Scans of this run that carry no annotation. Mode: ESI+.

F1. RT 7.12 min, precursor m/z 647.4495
162.069 : 75
195.101 : 244
207.136 : 59
209.110 : 75
247.131 : 999
248.137 : 111
251.126 : 264
277.135 : 75
317.212 : 148
333.198 : 78
335.223 : 292
336.229 : 115
351.208 : 90
353.236 : 79
519.323 : 157
520.332 : 65
559.357 : 237
560.360 : 111
629.441 : 104
630.462 : 67
645.431 : 115
647.451 : 208

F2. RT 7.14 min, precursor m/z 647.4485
123.122 : 162
175.105 : 87
195.098 : 301
219.139 : 80
221.115 : 110
223.127 : 86
234.120 : 122
247.130 : 999
248.125 : 95
251.123 : 470
252.127 : 99
261.151 : 114
318.220 : 158
335.222 : 469
336.220 : 124
351.210 : 223
352.210 : 101
353.223 : 108
519.329 : 260
559.363 : 149
645.417 : 115
647.447 : 176

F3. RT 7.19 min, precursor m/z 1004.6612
121.109 : 12
173.064 : 10
209.125 : 10
249.103 : 9
368.255 : 10
392.259 : 16
516.272 : 9
536.615 : 10
547.256 : 14
637.423 : 11
758.413 : 9
758.512 : 65
758.572 : 22
759.516 : 37
760.523 : 13
944.635 : 19
945.612 : 10
945.635 : 12
946.647 : 19
983.698 : 9
1002.646 : 24
1004.666 : 999

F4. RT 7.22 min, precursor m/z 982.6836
213.196 : 74
255.170 : 211
256.173 : 37
270.217 : 145
286.236 : 38
340.258 : 308
341.261 : 68
346.259 : 149
368.253 : 999
369.256 : 226
439.326 : 58
459.342 : 90
467.321 : 961
468.325 : 257
469.327 : 42
516.362 : 91
524.342 : 789
525.346 : 235
526.348 : 44
637.427 : 237
638.430 : 79
736.532 : 71

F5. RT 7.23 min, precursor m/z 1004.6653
758.517 : 60
759.518 : 25
760.522 : 6
944.646 : 14
945.645 : 8
1004.664 : 999

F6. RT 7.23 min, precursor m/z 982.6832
213.197 : 84
255.170 : 252
270.182 : 42
270.217 : 167
286.237 : 44
340.259 : 333
341.263 : 70
346.258 : 150
347.263 : 46
368.253 : 999
369.257 : 212
439.327 : 53
459.344 : 77
467.322 : 931
468.325 : 281
516.364 : 74
524.343 : 791
525.348 : 212
526.349 : 46
637.429 : 157
638.428 : 53
736.533 : 60

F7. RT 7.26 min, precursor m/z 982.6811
151.114 : 62
213.203 : 58
255.168 : 293
270.216 : 212
328.245 : 60
340.231 : 76
340.257 : 151
341.262 : 81
346.257 : 184
366.236 : 58
368.252 : 999
369.259 : 203
467.325 : 717
468.322 : 226
479.268 : 76
481.296 : 99
502.271 : 73
524.346 : 582
525.294 : 66
525.348 : 216
637.436 : 155
736.543 : 56

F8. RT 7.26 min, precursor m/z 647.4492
123.119 : 154
149.098 : 138
165.092 : 163
175.108 : 238
177.166 : 174
195.100 : 335
209.111 : 238
221.116 : 182
247.129 : 601
248.134 : 180
281.134 : 999
282.137 : 132
293.132 : 253
317.203 : 218
333.202 : 155
335.216 : 526
351.210 : 318
351.251 : 130
353.228 : 295
559.362 : 326
645.427 : 286
647.452 : 423

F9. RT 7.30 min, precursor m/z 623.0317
269.937 : 48
287.946 : 55
289.944 : 48
291.939 : 59
331.952 : 137
351.960 : 99
352.943 : 38
353.958 : 44
373.964 : 56
393.970 : 230
395.965 : 43
413.977 : 156
415.973 : 140
455.988 : 189
457.982 : 63
475.994 : 212
477.988 : 363
540.007 : 999
541.007 : 111
558.016 : 343
559.018 : 42
623.032 : 949

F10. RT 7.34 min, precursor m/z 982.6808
213.197 : 83
255.170 : 209
270.182 : 45
270.218 : 209
286.238 : 47
340.258 : 329
341.263 : 67
346.257 : 120
368.254 : 999
369.257 : 210
439.330 : 60
459.341 : 77
467.322 : 878
468.325 : 214
469.328 : 37
516.365 : 105
524.343 : 665
525.346 : 194
637.426 : 157
638.431 : 53
736.531 : 67
737.535 : 37

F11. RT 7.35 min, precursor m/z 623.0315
125.992 : 43
287.946 : 51
289.943 : 65
291.937 : 55
329.960 : 38
331.952 : 114
349.965 : 39
351.960 : 90
353.955 : 41
393.970 : 220
395.965 : 52
413.978 : 130
415.972 : 151
455.986 : 179
457.983 : 62
475.993 : 207
477.989 : 368
478.986 : 39
540.006 : 999
541.008 : 126
558.015 : 319
623.032 : 914

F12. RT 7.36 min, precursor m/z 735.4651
207.099 : 448
211.055 : 360
223.130 : 441
263.126 : 769
333.201 : 411
335.145 : 575
335.218 : 715
391.244 : 425
407.241 : 775
423.235 : 911
435.235 : 389
447.234 : 398
463.263 : 422
487.266 : 795
501.281 : 438
557.345 : 473
573.372 : 362
575.357 : 999
576.359 : 390
607.345 : 356
647.377 : 739
735.464 : 396

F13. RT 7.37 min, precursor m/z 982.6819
213.197 : 151
255.171 : 225
270.184 : 44
270.220 : 206
286.237 : 87
340.260 : 289
341.261 : 88
346.259 : 106
368.254 : 999
369.257 : 193
370.260 : 46
439.325 : 63
459.336 : 59
467.321 : 762
468.326 : 219
498.350 : 40
516.366 : 103
524.343 : 493
525.345 : 153
637.423 : 97
638.435 : 44
736.527 : 50

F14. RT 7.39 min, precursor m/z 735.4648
207.100 : 193
263.125 : 229
335.145 : 178
423.235 : 110
435.236 : 133
445.256 : 248
447.235 : 999
448.238 : 271
451.318 : 485
452.320 : 408
461.250 : 361
462.253 : 129
463.265 : 141
487.267 : 173
519.256 : 119
557.345 : 111
573.341 : 281
575.357 : 197
607.347 : 520
608.351 : 170
647.378 : 176
735.467 : 147

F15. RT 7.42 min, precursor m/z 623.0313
269.938 : 44
287.949 : 47
289.942 : 86
291.938 : 49
329.957 : 44
331.953 : 111
351.959 : 80
353.955 : 65
391.974 : 43
393.969 : 210
413.977 : 150
415.971 : 125
455.987 : 220
457.983 : 57
475.992 : 230
477.988 : 403
478.987 : 42
540.006 : 984
541.007 : 106
558.015 : 329
559.018 : 55
623.032 : 999

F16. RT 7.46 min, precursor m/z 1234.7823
173.132 : 89
184.070 : 93
191.101 : 80
204.088 : 57
211.137 : 66
231.131 : 72
282.172 : 57
310.305 : 57
344.247 : 80
455.258 : 63
461.314 : 58
517.427 : 59
552.502 : 60
574.361 : 61
615.363 : 60
679.412 : 59
758.505 : 92
1131.758 : 55
1190.706 : 56
1190.777 : 103
1191.811 : 59
1234.789 : 999

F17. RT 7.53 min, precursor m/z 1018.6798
135.076 : 35
153.053 : 32
197.136 : 33
225.155 : 29
228.133 : 34
229.121 : 31
257.180 : 30
329.211 : 53
331.231 : 33
342.252 : 35
435.270 : 37
435.321 : 30
436.266 : 32
478.267 : 31
513.351 : 31
526.337 : 36
536.610 : 45
650.397 : 42
659.354 : 38
744.506 : 89
1016.671 : 54
1018.682 : 999

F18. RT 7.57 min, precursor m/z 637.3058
145.099 : 113
147.097 : 119
147.119 : 334
149.131 : 164
173.134 : 109
175.150 : 139
290.245 : 104
337.020 : 482
338.028 : 121
393.086 : 861
394.087 : 196
525.181 : 522
526.183 : 167
552.263 : 136
575.440 : 176
581.241 : 999
582.242 : 523
593.462 : 100
634.474 : 162
634.699 : 132
635.470 : 116
637.308 : 400

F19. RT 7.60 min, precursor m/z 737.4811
263.124 : 272
333.200 : 147
335.148 : 284
337.233 : 93
377.191 : 97
389.235 : 92
435.230 : 167
445.262 : 155
447.234 : 999
448.235 : 307
449.235 : 96
461.248 : 311
462.252 : 97
474.376 : 149
519.256 : 103
573.336 : 324
575.380 : 101
577.370 : 328
578.369 : 117
607.342 : 339
608.356 : 156
737.484 : 346

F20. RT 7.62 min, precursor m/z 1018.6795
145.107 : 33
160.118 : 30
175.072 : 36
184.077 : 36
195.101 : 27
209.120 : 46
221.188 : 33
240.187 : 45
243.148 : 28
319.208 : 34
336.160 : 28
375.177 : 28
392.296 : 27
441.257 : 28
520.371 : 43
594.312 : 28
595.326 : 39
607.319 : 44
614.362 : 28
655.360 : 28
744.486 : 64
1018.680 : 999

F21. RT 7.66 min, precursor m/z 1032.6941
110.102 : 18
243.068 : 16
317.190 : 22
335.218 : 29
368.250 : 17
431.209 : 28
437.213 : 18
465.298 : 17
467.331 : 15
487.335 : 16
539.344 : 15
571.293 : 23
583.316 : 24
648.450 : 15
659.469 : 16
758.515 : 111
759.525 : 37
760.521 : 18
1029.683 : 18
1030.272 : 16
1030.682 : 37
1032.694 : 999

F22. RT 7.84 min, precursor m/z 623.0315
269.935 : 47
287.947 : 55
289.944 : 61
291.938 : 53
331.954 : 145
333.952 : 47
351.961 : 78
352.945 : 48
353.955 : 69
393.971 : 276
395.968 : 49
413.975 : 151
415.971 : 139
455.988 : 204
457.985 : 63
475.993 : 250
477.990 : 400
478.985 : 54
540.006 : 999
541.011 : 100
558.016 : 340
623.032 : 938

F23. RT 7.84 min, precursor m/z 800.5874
144.103 : 99
184.074 : 217
236.149 : 640
402.246 : 94
416.262 : 129
456.371 : 131
457.365 : 108
474.379 : 999
475.377 : 272
628.481 : 119
638.496 : 141
639.507 : 95
640.480 : 472
641.483 : 206
654.495 : 267
655.499 : 122
666.492 : 140
732.572 : 315
733.586 : 137
748.571 : 322
749.581 : 199
800.584 : 106

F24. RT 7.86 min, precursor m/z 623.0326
287.949 : 45
289.943 : 67
329.958 : 54
331.954 : 113
351.959 : 126
353.952 : 46
373.962 : 46
393.970 : 244
395.965 : 47
413.976 : 195
415.973 : 142
455.986 : 211
457.984 : 60
475.993 : 246
477.989 : 425
478.989 : 53
540.005 : 999
541.012 : 121
558.016 : 349
559.023 : 52
620.703 : 46
623.032 : 921

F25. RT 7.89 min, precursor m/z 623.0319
287.947 : 34
289.944 : 42
291.938 : 38
311.946 : 39
329.959 : 39
331.954 : 95
351.961 : 59
353.956 : 55
393.970 : 150
413.977 : 138
415.971 : 112
455.988 : 163
457.983 : 62
475.995 : 197
476.992 : 35
477.990 : 315
478.990 : 40
540.007 : 999
541.011 : 99
558.017 : 307
620.709 : 37
623.032 : 964

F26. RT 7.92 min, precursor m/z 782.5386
184.073 : 999
185.043 : 134
201.037 : 623
202.046 : 141
203.052 : 464
295.113 : 64
312.118 : 231
313.122 : 145
320.254 : 362
321.259 : 82
330.151 : 85
390.297 : 291
391.300 : 106
404.311 : 233
405.313 : 67
554.333 : 212
582.358 : 122
583.366 : 148
612.372 : 176
613.372 : 64
764.523 : 85
782.540 : 459

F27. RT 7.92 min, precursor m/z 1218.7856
152.081 : 11
157.140 : 13
184.071 : 34
267.211 : 11
275.134 : 11
411.329 : 12
453.307 : 20
509.405 : 11
537.603 : 12
577.338 : 12
617.472 : 11
624.461 : 15
653.394 : 11
744.498 : 108
745.516 : 26
746.526 : 14
782.536 : 21
837.553 : 15
972.639 : 22
974.643 : 12
1215.792 : 12
1218.785 : 999

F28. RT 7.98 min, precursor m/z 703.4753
139.037 : 216
209.114 : 287
211.057 : 216
223.130 : 371
247.130 : 478
303.156 : 503
317.208 : 314
335.218 : 565
351.178 : 332
375.175 : 274
391.244 : 479
445.258 : 225
463.266 : 529
475.267 : 313
486.296 : 371
503.298 : 388
527.296 : 999
528.299 : 311
597.374 : 532
598.379 : 235
615.387 : 986
616.389 : 461

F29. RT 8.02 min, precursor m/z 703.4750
207.100 : 277
223.131 : 120
263.126 : 330
303.156 : 121
317.208 : 150
335.147 : 185
335.219 : 207
391.246 : 137
407.241 : 155
423.234 : 219
435.234 : 207
445.257 : 139
446.265 : 220
463.265 : 341
475.265 : 112
487.267 : 999
488.267 : 268
557.344 : 309
558.348 : 133
575.354 : 551
576.360 : 193
615.389 : 229

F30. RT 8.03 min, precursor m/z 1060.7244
195.099 : 34
422.234 : 39
491.285 : 42
505.280 : 42
571.317 : 32
587.355 : 37
597.332 : 31
629.372 : 39
641.368 : 35
643.370 : 34
660.381 : 32
683.443 : 38
737.432 : 35
741.467 : 32
755.483 : 32
758.524 : 75
759.522 : 37
901.528 : 34
971.575 : 43
972.590 : 32
1027.661 : 34
1060.728 : 999

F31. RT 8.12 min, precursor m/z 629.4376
195.099 : 103
207.100 : 455
233.116 : 102
247.131 : 340
261.146 : 225
263.124 : 86
303.191 : 79
305.135 : 258
317.207 : 999
318.213 : 236
333.204 : 129
335.219 : 268
375.209 : 82
389.229 : 238
500.348 : 96
501.319 : 738
502.323 : 228
541.349 : 605
542.353 : 201
543.361 : 94
611.426 : 124
629.440 : 168

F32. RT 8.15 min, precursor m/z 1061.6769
333.202 : 100
587.350 : 83
589.338 : 109
599.346 : 79
629.360 : 128
641.363 : 99
667.383 : 97
715.431 : 94
739.470 : 88
755.476 : 128
813.473 : 186
814.483 : 84
843.565 : 90
867.560 : 79
901.560 : 176
902.565 : 135
933.550 : 163
934.556 : 78
973.585 : 494
974.595 : 300
975.591 : 120
1061.675 : 999

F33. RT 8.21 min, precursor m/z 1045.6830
589.363 : 99
603.353 : 88
617.367 : 101
629.358 : 86
643.378 : 99
715.459 : 111
739.476 : 84
755.469 : 143
773.486 : 124
797.482 : 166
813.490 : 124
867.563 : 137
883.567 : 160
885.571 : 203
886.574 : 129
899.588 : 85
901.569 : 94
957.589 : 454
958.601 : 280
959.614 : 92
1043.661 : 115
1045.683 : 999

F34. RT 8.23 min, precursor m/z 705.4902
184.073 : 235
207.099 : 556
223.133 : 203
253.102 : 201
263.127 : 492
279.120 : 188
322.139 : 350
335.145 : 373
335.220 : 238
405.223 : 223
423.234 : 691
435.236 : 416
463.264 : 612
464.269 : 191
487.267 : 999
488.268 : 242
557.344 : 548
559.361 : 217
575.354 : 862
576.356 : 304
577.371 : 410
617.398 : 364

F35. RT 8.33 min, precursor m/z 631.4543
195.100 : 71
207.101 : 368
208.104 : 81
219.100 : 107
233.113 : 92
247.131 : 64
261.147 : 178
305.137 : 227
317.208 : 736
318.211 : 177
319.150 : 64
319.222 : 150
333.201 : 128
375.215 : 61
389.228 : 206
417.257 : 67
489.321 : 77
501.316 : 999
502.322 : 295
503.327 : 70
613.449 : 77
631.449 : 268

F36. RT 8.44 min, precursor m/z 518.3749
249.068 : 70
305.130 : 352
306.134 : 71
361.192 : 999
362.194 : 247
363.197 : 30
417.255 : 310
418.260 : 110
473.315 : 119
474.319 : 34

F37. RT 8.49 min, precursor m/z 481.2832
228.271 : 5
256.298 : 12
275.117 : 7
284.333 : 7
356.388 : 5
481.281 : 999

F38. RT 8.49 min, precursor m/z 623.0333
269.937 : 53
289.943 : 52
290.928 : 45
303.234 : 51
329.958 : 60
331.954 : 109
351.959 : 88
353.956 : 43
373.964 : 49
393.969 : 212
413.977 : 122
415.971 : 130
455.988 : 220
457.984 : 50
475.993 : 223
476.334 : 77
477.989 : 375
540.006 : 974
541.009 : 131
558.016 : 284
620.704 : 142
623.031 : 999

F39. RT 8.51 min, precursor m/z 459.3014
105.071 : 24
119.087 : 29
121.103 : 54
131.088 : 21
133.101 : 32
147.117 : 89
159.025 : 21
161.132 : 24
215.075 : 29
235.053 : 945
235.976 : 22
236.056 : 89
291.113 : 999
292.117 : 193
309.125 : 20
336.357 : 39
347.176 : 678
348.181 : 109
456.377 : 26

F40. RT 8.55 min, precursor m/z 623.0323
289.944 : 74
290.927 : 40
311.950 : 37
331.954 : 125
351.960 : 91
353.956 : 44
373.964 : 43
393.972 : 197
395.966 : 39
413.977 : 128
415.973 : 112
455.988 : 182
457.980 : 59
475.992 : 196
476.333 : 43
477.990 : 362
478.990 : 43
540.005 : 999
541.007 : 127
558.017 : 281
620.708 : 165
623.032 : 980

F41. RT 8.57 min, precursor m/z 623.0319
269.935 : 40
287.949 : 39
289.943 : 53
290.930 : 37
291.940 : 41
331.953 : 105
351.960 : 79
353.956 : 60
373.959 : 40
393.971 : 199
413.978 : 129
415.974 : 126
455.988 : 187
457.984 : 66
475.994 : 215
477.990 : 394
540.006 : 999
541.008 : 119
558.016 : 291
559.022 : 41
620.706 : 170
623.031 : 942

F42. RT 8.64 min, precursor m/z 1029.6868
335.219 : 216
445.256 : 181
571.361 : 191
629.367 : 326
643.382 : 199
669.395 : 165
683.452 : 186
685.460 : 180
699.443 : 191
701.458 : 160
717.458 : 174
739.474 : 167
755.474 : 214
757.481 : 233
781.486 : 308
851.564 : 160
853.507 : 200
869.575 : 165
941.594 : 711
942.602 : 484
943.604 : 176
1029.686 : 999

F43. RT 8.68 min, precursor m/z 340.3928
97.107 : 8
107.088 : 7
149.132 : 6
225.160 : 5
240.225 : 6
296.327 : 11
297.335 : 5
338.342 : 107
340.392 : 999

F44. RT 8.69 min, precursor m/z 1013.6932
317.207 : 162
335.217 : 188
629.365 : 199
683.479 : 165
701.456 : 293
739.477 : 191
741.490 : 303
742.495 : 175
753.503 : 182
755.499 : 167
765.493 : 202
781.486 : 355
782.489 : 205
853.589 : 285
854.577 : 197
867.598 : 249
907.597 : 280
925.597 : 923
926.618 : 449
927.612 : 178
995.692 : 165
1013.691 : 999

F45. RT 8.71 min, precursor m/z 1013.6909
335.221 : 290
445.256 : 223
559.452 : 295
573.346 : 214
589.366 : 248
605.448 : 314
613.376 : 210
685.461 : 352
699.465 : 282
701.462 : 435
702.465 : 235
717.452 : 239
739.483 : 270
741.491 : 436
781.475 : 250
797.507 : 237
851.592 : 313
853.579 : 323
885.560 : 250
925.607 : 999
926.607 : 555
1013.699 : 933

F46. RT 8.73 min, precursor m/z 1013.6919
317.207 : 277
335.215 : 272
557.346 : 252
589.351 : 279
605.454 : 238
629.361 : 342
630.369 : 227
701.461 : 342
725.452 : 267
739.480 : 383
741.455 : 351
743.484 : 281
797.482 : 351
869.578 : 281
885.565 : 561
886.572 : 314
923.593 : 528
924.591 : 284
925.602 : 606
926.602 : 300
1011.673 : 448
1013.696 : 999

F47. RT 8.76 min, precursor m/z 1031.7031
277.211 : 255
335.218 : 311
433.256 : 198
461.254 : 220
573.342 : 194
603.383 : 190
605.360 : 207
629.370 : 192
643.385 : 225
685.473 : 211
727.467 : 199
729.457 : 261
755.469 : 243
759.512 : 198
813.479 : 263
857.579 : 201
941.612 : 287
942.639 : 232
943.622 : 770
944.615 : 728
1029.706 : 385
1031.706 : 999

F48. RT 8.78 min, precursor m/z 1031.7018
253.069 : 129
333.205 : 164
449.248 : 120
477.246 : 120
557.343 : 136
559.336 : 115
587.354 : 122
613.375 : 113
629.367 : 234
630.374 : 125
699.454 : 137
717.456 : 120
755.467 : 114
757.486 : 123
783.503 : 188
871.597 : 131
941.603 : 123
943.616 : 768
944.618 : 549
945.618 : 162
1029.734 : 133
1031.705 : 999

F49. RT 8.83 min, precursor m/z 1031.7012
335.221 : 191
405.221 : 144
587.359 : 207
589.336 : 367
590.339 : 162
601.339 : 148
627.378 : 153
629.366 : 312
630.367 : 150
643.378 : 181
741.453 : 256
743.474 : 170
755.470 : 186
781.486 : 143
813.474 : 184
871.583 : 156
901.566 : 259
903.584 : 380
943.606 : 323
944.626 : 205
1029.688 : 174
1031.703 : 999

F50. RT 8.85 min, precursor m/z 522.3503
96.094 : 286
98.083 : 289
137.100 : 327
161.094 : 972
234.228 : 269
239.242 : 682
240.237 : 624
254.042 : 324
267.267 : 283
268.299 : 396
270.314 : 823
283.270 : 283
309.105 : 276
328.358 : 720
339.082 : 296
352.394 : 410
356.392 : 334
365.174 : 544
441.800 : 283
506.574 : 289
520.537 : 338
520.582 : 999

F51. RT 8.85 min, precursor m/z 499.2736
109.106 : 103
119.086 : 101
127.059 : 68
139.116 : 70
149.104 : 72
196.156 : 72
219.178 : 582
233.035 : 175
236.150 : 73
242.282 : 77
271.064 : 84
310.257 : 71
323.340 : 70
324.292 : 67
324.366 : 65
328.361 : 79
340.223 : 66
478.539 : 67
496.344 : 66
496.547 : 294
497.563 : 108
499.272 : 999

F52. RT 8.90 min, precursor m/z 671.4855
207.097 : 170
223.133 : 29
261.217 : 33
263.126 : 86
317.208 : 33
335.153 : 30
335.217 : 39
337.272 : 31
359.257 : 46
391.210 : 41
418.272 : 48
431.278 : 51
432.288 : 35
542.360 : 41
543.364 : 999
544.368 : 322
545.365 : 71
583.389 : 89
584.392 : 34
653.477 : 33
654.478 : 31
671.484 : 59

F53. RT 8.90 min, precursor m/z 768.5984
144.102 : 92
162.111 : 77
236.149 : 563
332.170 : 102
456.367 : 202
474.377 : 999
475.383 : 292
494.345 : 97
496.355 : 113
512.361 : 273
528.389 : 82
639.504 : 103
680.505 : 211
681.507 : 76
732.574 : 106
734.592 : 641
735.599 : 293
736.595 : 93
750.586 : 696
751.592 : 360
752.590 : 106
768.605 : 71

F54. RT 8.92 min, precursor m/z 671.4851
171.115 : 27
207.100 : 121
213.149 : 23
263.123 : 144
264.132 : 25
274.254 : 28
335.149 : 34
337.273 : 61
338.274 : 22
359.251 : 44
391.203 : 22
431.284 : 23
473.325 : 22
541.352 : 35
542.352 : 25
543.363 : 999
544.366 : 392
545.364 : 75
546.365 : 30
573.476 : 33
654.465 : 25
671.481 : 28

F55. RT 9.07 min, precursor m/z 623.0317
287.946 : 47
289.943 : 78
300.326 : 47
311.948 : 49
331.954 : 124
349.968 : 46
351.961 : 83
353.956 : 50
393.970 : 228
395.970 : 53
413.977 : 122
415.972 : 142
455.988 : 201
457.987 : 64
475.992 : 223
477.990 : 411
478.983 : 48
540.006 : 997
541.008 : 110
558.016 : 314
620.704 : 285
623.033 : 999

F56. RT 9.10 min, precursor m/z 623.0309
289.943 : 103
290.929 : 47
331.952 : 109
333.949 : 50
351.958 : 71
353.950 : 46
373.964 : 59
391.975 : 52
393.972 : 224
395.966 : 50
413.975 : 155
415.969 : 132
455.984 : 174
457.982 : 89
475.993 : 216
477.990 : 394
478.988 : 48
540.005 : 953
541.009 : 170
558.019 : 385
620.704 : 333
623.033 : 999

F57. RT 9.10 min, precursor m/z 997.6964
335.218 : 188
597.377 : 283
669.398 : 390
670.399 : 155
709.437 : 246
725.491 : 157
739.474 : 189
757.485 : 220
779.505 : 183
780.510 : 166
791.510 : 161
797.521 : 152
803.506 : 257
821.517 : 999
822.520 : 489
823.525 : 172
891.593 : 444
892.598 : 309
909.608 : 890
910.613 : 488
911.618 : 139
997.691 : 317

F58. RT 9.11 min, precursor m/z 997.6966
317.207 : 275
335.219 : 392
597.372 : 254
627.387 : 193
645.399 : 210
669.401 : 260
709.437 : 243
725.500 : 190
739.480 : 262
757.491 : 236
779.507 : 260
780.514 : 223
797.515 : 225
803.512 : 210
821.518 : 663
822.523 : 355
891.598 : 344
892.600 : 320
909.607 : 999
910.610 : 493
911.618 : 221
997.702 : 366

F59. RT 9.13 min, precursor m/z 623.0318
287.947 : 57
289.945 : 72
291.940 : 54
331.954 : 100
333.947 : 40
351.959 : 94
353.956 : 51
373.963 : 39
391.973 : 37
393.970 : 218
395.968 : 35
413.978 : 130
415.971 : 130
455.989 : 163
457.986 : 57
475.992 : 238
477.987 : 327
540.006 : 933
541.011 : 115
558.012 : 303
620.704 : 341
623.032 : 999

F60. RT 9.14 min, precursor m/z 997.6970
317.210 : 194
335.218 : 314
557.342 : 273
629.372 : 300
645.394 : 220
669.399 : 333
681.403 : 192
693.399 : 341
739.480 : 284
757.486 : 283
763.480 : 345
764.477 : 231
781.486 : 999
782.492 : 580
821.519 : 396
822.516 : 217
851.562 : 268
869.581 : 319
891.595 : 258
909.607 : 923
910.612 : 525
997.693 : 522

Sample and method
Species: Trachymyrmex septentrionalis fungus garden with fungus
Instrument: maXis
Extract: dichloromethane-methanol 2:1
Method: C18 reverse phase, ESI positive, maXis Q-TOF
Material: fungus garden
Strain: JKS1884
Project: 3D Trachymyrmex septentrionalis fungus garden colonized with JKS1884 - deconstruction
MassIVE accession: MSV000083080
